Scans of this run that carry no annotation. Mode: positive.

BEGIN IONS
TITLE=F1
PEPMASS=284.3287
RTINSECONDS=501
129.9218 9
200.1987 8
200.8687 9
226.2027 7
284.3308 100
END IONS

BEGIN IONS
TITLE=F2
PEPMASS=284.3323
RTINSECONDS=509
98.1333 5
109.1025 3
115.0727 4
165.1715 4
171.1643 4
208.8845 2
224.8815 4
231.8616 3
259.8949 2
261.8976 2
266.2551 2
284.3308 100
END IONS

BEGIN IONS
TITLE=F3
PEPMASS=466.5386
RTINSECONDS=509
89.0614 7
95.9511 1
124.1208 2
151.0983 2
163.9127 3
232.1212 3
239.1463 4
240.8860 1
241.1582 2
283.1763 2
298.7993 1
365.1628 2
377.0006 2
402.2908 3
443.7884 3
449.3927 3
451.3553 3
462.9328 2
463.3686 2
464.2292 2
464.5165 2
466.5336 100
END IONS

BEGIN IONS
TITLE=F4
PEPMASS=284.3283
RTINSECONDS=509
133.0840 5
181.1387 5
196.9628 4
200.1171 3
218.8393 3
219.9704 3
227.0270 3
228.8631 3
233.9027 3
239.8627 3
241.8597 3
241.8807 4
242.2776 3
265.1586 3
284.3304 100
END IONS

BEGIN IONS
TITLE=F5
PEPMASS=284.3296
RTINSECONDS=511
122.0665 5
124.1111 5
222.8892 7
241.8880 6
249.9160 6
274.9074 7
282.2816 5
284.3304 100
END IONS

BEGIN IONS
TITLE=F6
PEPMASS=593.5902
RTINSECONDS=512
133.0877 3
195.1484 2
282.2766 2
299.2938 2
309.3232 18
310.3111 100
311.3136 26
327.2790 4
327.3374 20
328.3421 5
338.3362 3
339.3420 3
END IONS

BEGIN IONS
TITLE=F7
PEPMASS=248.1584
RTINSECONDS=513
124.0321 3
124.0866 100
125.0858 10
148.0859 8
163.1009 3
166.1192 4
189.1191 5
206.1322 7
END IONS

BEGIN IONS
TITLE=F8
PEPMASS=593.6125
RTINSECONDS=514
86.0958 2
282.2686 4
309.3274 21
310.3104 100
311.3141 25
312.3206 3
327.3365 18
328.3473 4
590.5964 3
591.4265 2
END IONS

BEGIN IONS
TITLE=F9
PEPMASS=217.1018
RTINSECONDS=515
112.8450 17
203.1273 5
210.9169 8
217.1044 100
END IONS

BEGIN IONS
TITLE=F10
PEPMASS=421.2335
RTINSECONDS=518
89.0605 5
146.9824 4
148.9871 2
149.0240 4
164.9512 3
190.8987 2
195.1237 4
202.0427 3
204.1784 2
221.0564 7
239.1493 3
250.8914 2
260.0715 2
275.8286 2
321.1400 15
322.1490 4
399.8127 2
403.3228 2
405.3574 2
417.2901 2
419.2806 6
421.2283 100
END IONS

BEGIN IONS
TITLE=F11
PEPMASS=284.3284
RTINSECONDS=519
85.0684 8
125.0913 5
130.0966 9
133.0873 6
188.0509 6
211.1298 6
217.8585 5
224.1908 3
239.1395 6
241.8815 9
242.1428 5
242.2727 6
243.2854 3
245.8696 4
259.8481 4
259.8980 7
261.9068 3
284.3323 100
END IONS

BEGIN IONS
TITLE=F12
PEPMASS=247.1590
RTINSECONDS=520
83.0590 3
107.9574 3
124.0871 100
125.0902 11
144.9141 2
148.0831 9
149.0179 3
165.1100 6
189.1165 7
206.1346 7
220.1013 5
END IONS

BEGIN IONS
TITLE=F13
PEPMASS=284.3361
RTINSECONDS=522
133.0849 70
191.8745 50
194.9489 58
201.8682 93
204.8905 50
218.8759 100
242.2396 75
242.2838 50
243.8765 55
259.8885 70
260.2145 53
265.2207 47
END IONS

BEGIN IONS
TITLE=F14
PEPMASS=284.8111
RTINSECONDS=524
89.0601 45
95.0811 39
123.0797 63
125.0694 100
138.9045 71
184.8837 63
200.8669 57
202.1323 59
213.8849 39
238.1823 61
242.2834 59
259.8895 84
263.8833 33
282.2763 73
283.1469 39
283.2873 51
END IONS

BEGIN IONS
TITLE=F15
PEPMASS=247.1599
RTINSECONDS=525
107.0591 6
107.9660 3
119.0854 4
124.0863 100
125.0889 7
148.0886 15
165.1246 4
189.1140 3
206.1380 5
230.1410 2
END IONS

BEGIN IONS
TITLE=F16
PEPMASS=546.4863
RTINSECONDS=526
87.0428 7
103.0386 11
117.0894 8
122.0847 7
123.1157 8
193.0899 9
194.1077 7
208.7639 11
219.9022 7
228.1359 8
232.1366 9
275.9414 7
296.2565 9
318.8513 9
441.9851 7
468.3621 10
528.8739 9
529.3685 12
529.4534 7
531.8895 9
544.5361 7
546.4860 100
END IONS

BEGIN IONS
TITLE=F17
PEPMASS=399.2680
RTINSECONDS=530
83.0890 6
101.0965 39
102.0974 5
114.9608 5
125.0020 8
161.0297 4
197.1585 4
199.0733 81
200.0799 6
205.1219 5
217.0100 5
225.0938 6
228.0761 5
235.0195 5
299.1620 100
300.1661 21
301.1688 8
312.3035 4
343.1876 7
355.2055 4
355.2427 8
397.1538 4
END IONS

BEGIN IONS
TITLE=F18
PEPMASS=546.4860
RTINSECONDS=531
87.0435 10
108.0849 6
111.1200 6
115.0739 5
159.1143 5
162.9063 7
181.9402 6
199.1716 7
211.0800 10
211.1322 5
234.8815 8
247.8333 5
305.1788 6
344.1297 6
346.3082 6
450.8599 6
468.8825 5
512.4564 7
528.4639 5
530.3757 5
544.5527 6
546.4911 100
END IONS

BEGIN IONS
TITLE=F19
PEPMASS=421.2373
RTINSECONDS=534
85.1012 6
137.0987 4
143.0128 5
146.9809 5
169.7925 3
184.8842 3
195.1209 15
203.0425 4
204.0362 4
273.8203 5
289.2570 3
321.1474 31
322.1473 3
359.1709 4
365.2055 3
369.1066 7
377.3099 3
378.3207 3
405.3716 5
406.7475 4
419.2791 4
421.2340 100
END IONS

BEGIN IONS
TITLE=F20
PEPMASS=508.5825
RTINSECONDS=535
89.0514 9
133.0818 7
155.1004 7
166.9265 13
177.0928 8
181.9499 10
216.8813 9
234.9061 20
256.2596 18
266.0044 8
266.2867 8
274.2755 11
285.3286 8
326.2951 8
387.2493 8
465.3614 11
493.4148 8
494.4121 11
500.3444 8
505.3326 20
506.5758 9
508.5800 100
END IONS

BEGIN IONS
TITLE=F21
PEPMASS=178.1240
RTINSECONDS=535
91.0532 12
93.0729 8
119.0512 41
163.9736 7
178.1238 100
END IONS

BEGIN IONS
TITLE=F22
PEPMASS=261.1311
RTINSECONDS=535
116.0540 9
147.1219 8
202.8944 7
244.0882 7
244.1329 7
261.1290 100
END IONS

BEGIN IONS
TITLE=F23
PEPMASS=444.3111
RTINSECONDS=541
83.0875 15
87.0436 7
101.0971 8
135.0273 9
143.0111 10
162.9052 7
176.1337 10
245.0845 8
277.1483 7
278.0396 7
289.2904 6
295.1668 7
297.2137 7
299.1606 19
300.1723 12
385.1799 9
399.2463 100
400.2521 37
401.2432 6
425.3238 6
429.2697 6
442.2549 7
END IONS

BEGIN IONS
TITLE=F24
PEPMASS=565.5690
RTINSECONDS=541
81.0321 18
87.0425 18
117.0887 13
124.0886 9
177.1142 12
183.0632 9
237.0805 10
264.1851 10
281.2957 29
282.2786 98
283.2569 10
299.3028 21
310.3120 100
311.3112 10
312.3100 9
323.8954 9
474.1067 8
491.3078 9
562.5693 8
563.3857 12
563.4861 13
565.5721 88
END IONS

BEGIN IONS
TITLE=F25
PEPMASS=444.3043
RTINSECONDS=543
87.0494 9
101.0971 9
107.9720 7
116.0721 8
117.0847 6
174.1439 5
177.1133 7
184.8884 5
199.0727 5
249.1260 7
268.9960 7
275.0958 7
295.6975 7
299.1609 21
313.0738 6
364.9812 5
378.9174 5
399.2505 100
400.2472 17
420.7614 6
435.8020 7
441.3037 9
END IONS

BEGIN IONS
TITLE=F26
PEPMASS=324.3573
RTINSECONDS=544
87.0453 25
90.9774 28
116.0322 32
145.0864 27
158.9652 25
186.2177 56
197.1203 26
202.0389 22
211.1120 32
261.8998 34
261.9320 23
262.2267 48
281.2995 24
306.0330 21
322.3431 100
END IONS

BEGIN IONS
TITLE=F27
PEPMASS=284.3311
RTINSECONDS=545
156.8898 3
181.0466 3
225.0248 2
236.8828 3
238.9812 3
250.8800 2
268.1848 2
269.9156 4
284.3331 100
END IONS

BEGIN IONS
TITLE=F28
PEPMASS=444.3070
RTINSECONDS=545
101.0956 16
121.0624 6
140.0422 5
197.0555 7
199.0748 12
209.9077 6
221.1406 7
227.0741 7
242.8582 7
243.0977 11
299.1652 21
300.1632 17
329.0956 5
342.7713 6
392.3175 7
399.1675 6
399.2496 100
400.2592 19
401.2589 6
425.3359 6
441.3009 5
442.2257 11
END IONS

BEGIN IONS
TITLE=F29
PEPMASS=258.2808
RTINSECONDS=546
90.9803 6
157.8813 6
169.0842 5
179.9215 6
180.9548 3
190.8728 4
228.8829 4
240.2739 5
240.7356 9
258.2783 100
END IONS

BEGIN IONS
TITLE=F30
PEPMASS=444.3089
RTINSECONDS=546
101.0948 13
107.9658 5
133.1027 3
149.0203 4
166.0496 4
175.1318 3
177.0898 5
199.0397 4
199.0739 14
225.0987 4
251.1573 5
261.8170 4
268.8413 4
269.9778 3
294.7374 4
299.1648 26
315.1806 4
323.2254 4
399.2486 100
400.2539 19
401.2510 5
420.0422 3
END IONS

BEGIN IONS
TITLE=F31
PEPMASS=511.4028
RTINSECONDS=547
85.1004 20
111.1179 9
133.0821 9
151.0974 9
170.0740 9
178.1198 13
216.9192 9
249.1405 9
256.2619 18
261.1399 9
283.1739 22
283.2654 19
285.8716 23
324.2088 12
371.1649 10
495.2846 9
495.3960 10
496.4046 14
508.5817 100
509.2072 11
509.5819 55
511.3988 11
END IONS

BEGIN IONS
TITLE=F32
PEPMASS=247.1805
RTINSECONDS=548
82.9440 2
124.0864 100
125.0897 11
148.0862 4
165.1157 7
189.1122 6
191.0803 2
206.1391 4
215.1276 3
220.8827 2
END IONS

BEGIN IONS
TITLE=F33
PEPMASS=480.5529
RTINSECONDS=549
87.0415 5
89.0609 6
133.0853 8
147.1036 5
175.0369 4
176.9980 6
182.1284 5
224.0721 4
225.2326 8
226.2206 7
233.1868 4
282.2889 7
310.1057 5
311.1270 5
412.7561 4
437.3543 7
441.2886 4
463.3980 5
463.4340 5
465.3848 9
467.3770 6
480.5502 100
END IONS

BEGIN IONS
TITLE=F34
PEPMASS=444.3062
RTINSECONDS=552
80.0562 8
101.0996 17
107.9714 8
121.0636 7
127.1129 8
132.0460 6
133.0885 11
199.0710 16
213.1362 7
225.0844 7
268.7906 7
279.0019 7
279.1854 10
299.1591 32
300.1638 12
310.3204 8
334.0963 10
398.8004 7
399.2489 100
400.2513 30
441.3079 10
442.2925 10
END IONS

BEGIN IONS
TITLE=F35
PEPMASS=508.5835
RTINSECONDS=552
81.0321 6
89.0607 7
97.1011 5
133.0857 16
157.1214 6
168.9212 5
177.1155 9
228.2249 5
270.3232 5
281.8354 8
283.1746 8
283.2622 7
296.9879 5
346.9972 6
384.1998 5
389.2014 6
427.3348 6
439.2286 5
466.3800 5
495.4210 5
506.2691 5
508.5805 100
END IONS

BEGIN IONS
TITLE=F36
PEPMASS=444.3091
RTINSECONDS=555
80.9488 3
83.0891 6
98.9845 4
101.0978 4
119.0489 3
119.0671 3
143.0119 4
149.0280 4
199.0729 15
200.0766 7
225.0874 3
279.1279 4
292.9535 3
299.1646 18
316.9991 3
324.7958 3
343.9502 4
353.2314 3
378.6570 4
399.2519 100
400.2544 21
425.3132 4
END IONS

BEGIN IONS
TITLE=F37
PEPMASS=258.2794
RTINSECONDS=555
160.9124 5
161.1331 5
162.0938 5
169.0815 4
173.0705 5
216.8716 4
240.1521 4
258.2798 100
END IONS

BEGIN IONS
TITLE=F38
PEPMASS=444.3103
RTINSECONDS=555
83.0606 3
87.0426 4
88.0484 3
101.0960 11
143.0136 4
185.0347 4
199.0726 22
222.9910 3
241.1058 3
292.8441 3
299.1640 16
300.1605 5
310.8359 3
323.2714 3
343.1719 3
398.7022 6
399.2507 100
399.3188 3
399.3590 4
400.2545 9
401.2487 5
407.3966 3
END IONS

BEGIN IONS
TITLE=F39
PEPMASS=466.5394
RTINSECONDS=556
89.0596 3
99.1181 1
133.0870 3
170.9682 1
175.0979 1
214.2507 2
239.1478 2
240.1546 1
242.2844 2
267.1457 2
268.2968 1
373.7780 1
385.3224 1
399.2480 1
400.2217 1
421.3499 1
449.3946 2
451.3269 1
451.3628 3
464.2654 1
464.3057 1
466.5352 100
END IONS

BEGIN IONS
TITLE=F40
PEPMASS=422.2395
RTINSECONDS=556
120.9692 4
125.1301 3
146.9827 38
171.1367 3
177.1170 7
195.1199 10
203.0447 8
210.0395 3
221.0565 35
239.0561 4
239.1629 4
321.1412 60
322.1291 5
322.1542 9
323.1460 5
341.2044 5
363.1603 4
405.3224 8
405.3713 5
407.3385 6
420.4685 3
422.2383 100
END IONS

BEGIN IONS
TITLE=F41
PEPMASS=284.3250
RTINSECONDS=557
103.0949 87
123.1170 100
242.2865 66
END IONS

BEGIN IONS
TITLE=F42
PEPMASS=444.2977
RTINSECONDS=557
83.0866 4
87.0425 5
89.0609 4
101.0963 9
143.0161 8
149.0275 4
157.1286 7
162.9117 7
199.0724 7
242.8466 4
299.1625 11
300.1571 6
316.1656 8
341.1938 8
347.3147 5
399.2531 100
400.2013 4
400.2585 28
401.2654 4
428.9230 6
429.2272 6
444.3000 6
END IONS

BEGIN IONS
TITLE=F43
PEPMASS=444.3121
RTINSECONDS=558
98.9839 7
143.0093 5
170.7895 4
199.0745 15
199.1341 6
221.1419 5
223.0709 4
258.1618 4
283.8889 4
299.1610 18
369.3673 5
398.8148 6
399.1960 4
399.2494 100
400.2548 11
408.3690 6
427.2054 5
429.2462 5
436.2910 4
438.1537 4
441.3599 6
442.3344 4
END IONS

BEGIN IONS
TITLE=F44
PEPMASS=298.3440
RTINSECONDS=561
83.0842 6
90.9761 11
117.0506 5
145.0642 4
151.0802 6
158.1602 4
185.0949 5
239.1434 5
266.9155 6
283.1782 7
296.0701 5
296.3264 4
298.3466 100
END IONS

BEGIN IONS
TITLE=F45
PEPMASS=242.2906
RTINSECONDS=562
81.0697 24
85.1031 100
86.1036 17
124.0868 11
127.1441 12
142.1573 81
156.8902 15
158.0668 12
184.2046 27
186.2180 15
224.1443 20
224.1811 18
240.1989 20
END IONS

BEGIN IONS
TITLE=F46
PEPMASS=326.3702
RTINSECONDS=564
87.0425 4
90.9753 4
104.0703 4
123.8855 5
158.9633 8
184.2060 4
186.2226 23
187.2227 4
193.0836 4
204.1269 4
242.9935 5
261.8870 5
272.1782 3
273.2605 3
280.1861 4
281.3109 5
282.2842 9
283.1820 4
309.1185 4
318.2350 7
324.3197 5
324.3617 100
END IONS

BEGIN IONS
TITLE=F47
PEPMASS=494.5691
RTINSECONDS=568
87.0450 1
92.0762 1
101.0994 1
142.9385 1
169.1977 1
171.1523 1
242.2848 1
253.2371 1
261.1716 1
270.3182 1
271.1313 1
327.3375 1
408.3920 1
449.2205 1
450.9903 1
452.1419 1
455.3260 1
461.2190 1
479.3958 2
484.3510 1
486.3326 1
494.5660 100
END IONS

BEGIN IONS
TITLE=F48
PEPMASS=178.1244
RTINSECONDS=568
106.0087 3
119.0482 22
138.1030 7
165.1151 3
178.1228 100
END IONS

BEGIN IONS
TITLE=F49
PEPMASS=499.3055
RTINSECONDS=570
87.0449 52
90.9740 15
100.0818 9
101.0193 14
101.0714 44
105.0686 9
121.0646 9
133.0807 9
190.9020 9
203.1305 21
261.1643 12
262.1707 8
317.1692 9
335.2587 16
399.2592 17
479.3877 13
495.5575 9
496.5177 10
496.5746 100
497.2263 16
497.4836 17
497.5602 12
END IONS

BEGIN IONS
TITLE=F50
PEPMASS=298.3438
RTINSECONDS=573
89.0584 5
156.1741 5
184.0993 10
184.8904 8
186.2183 9
199.0462 7
221.1994 6
229.0105 5
241.0367 5
245.9219 6
252.8751 5
253.2181 6
254.1797 5
254.2466 8
298.3463 100
END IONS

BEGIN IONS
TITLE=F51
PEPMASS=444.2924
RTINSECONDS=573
87.0457 6
101.0944 6
143.0102 14
176.1350 5
199.0739 8
200.0820 5
216.0977 6
216.9272 5
242.8549 5
268.8235 4
271.1596 5
275.0469 6
295.1903 6
299.1603 54
312.1541 6
340.9792 5
377.2188 4
385.6588 7
399.1979 5
399.2499 100
400.2543 25
442.3575 5
END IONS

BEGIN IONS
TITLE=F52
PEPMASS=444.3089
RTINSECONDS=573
83.0845 2
92.0630 2
115.0752 3
121.0666 4
133.0836 3
149.1285 2
199.0753 16
209.2579 2
244.0851 2
278.9114 3
299.1602 33
381.9218 2
391.0785 2
399.2501 100
400.2541 22
428.3071 3
442.3627 3
END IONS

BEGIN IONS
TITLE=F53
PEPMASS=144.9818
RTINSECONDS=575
98.9505 6
121.9660 100
122.9609 4
131.9598 48
144.9805 36
END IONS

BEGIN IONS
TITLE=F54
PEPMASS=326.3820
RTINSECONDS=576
87.0443 6
90.9775 21
135.1184 3
138.9101 5
158.9627 3
176.0674 3
186.2154 7
190.9076 5
209.1159 3
210.1064 3
221.2329 4
253.2543 6
281.2901 3
282.2773 12
283.1470 3
291.8874 3
293.0447 5
293.2069 4
296.2896 3
311.2046 3
324.3623 58
326.3789 100
END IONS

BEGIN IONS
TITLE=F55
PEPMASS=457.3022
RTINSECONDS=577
80.9512 34
103.0417 35
112.0370 42
119.0823 39
124.9994 39
133.0628 49
148.0108 39
160.9788 34
177.1117 31
221.0014 30
225.9819 31
242.8478 34
299.1671 57
315.1827 77
342.7835 38
386.7941 30
398.9510 31
398.9984 30
413.2203 100
430.0750 39
437.3403 34
455.2785 68
END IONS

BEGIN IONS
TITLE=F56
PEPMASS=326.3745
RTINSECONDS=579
80.9453 3
87.0450 5
90.9768 10
134.9997 3
150.9533 3
158.9631 5
186.2204 7
187.2262 3
203.1245 3
204.1353 3
225.0465 4
225.1420 3
249.1449 3
253.8045 2
269.1274 3
282.2916 5
284.8109 3
289.1416 3
307.1907 3
309.2910 3
324.3615 46
326.3764 100
END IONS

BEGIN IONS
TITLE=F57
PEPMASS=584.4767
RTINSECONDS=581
120.0925 34
133.0871 92
210.1100 33
223.7757 41
244.1646 42
250.8488 59
254.9928 36
282.2769 38
316.7039 35
318.2080 31
416.9085 33
419.2003 38
421.2333 40
483.3530 38
523.6085 42
555.8674 38
567.4553 100
580.0642 33
581.3683 33
582.3203 37
582.3662 60
582.8646 64
END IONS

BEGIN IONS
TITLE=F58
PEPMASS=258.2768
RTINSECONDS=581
80.9476 5
81.0681 7
90.9772 29
113.0566 4
138.1016 6
138.9084 6
140.9724 8
200.9785 5
240.1026 6
240.2710 12
258.2771 100
END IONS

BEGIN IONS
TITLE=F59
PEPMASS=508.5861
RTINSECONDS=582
83.0844 7
210.1180 7
216.9232 6
253.2542 6
254.2472 7
255.2608 6
256.2633 10
257.2657 5
282.2742 7
283.2632 9
284.1834 5
311.1749 5
327.6628 5
392.7470 5
423.3414 6
427.3411 6
465.3784 6
493.4022 6
505.3300 5
506.3723 5
506.5645 7
508.5793 100
END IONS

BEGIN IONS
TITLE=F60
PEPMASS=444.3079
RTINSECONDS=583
101.0971 7
145.1232 5
152.9149 7
161.0831 5
199.0719 22
211.0001 4
216.9028 4
225.0965 5
234.1793 4
251.8770 5
291.2238 4
299.1363 4
299.1665 14
301.0956 5
301.1751 5
308.9439 4
358.1612 4
371.1628 4
399.2545 100
400.2459 18
404.2192 5
442.3603 4
END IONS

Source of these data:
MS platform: maXis
Study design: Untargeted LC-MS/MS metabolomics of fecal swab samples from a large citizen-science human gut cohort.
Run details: run type: blank
Data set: AmericanGut3K dataset
Tags: Fecal
Accession: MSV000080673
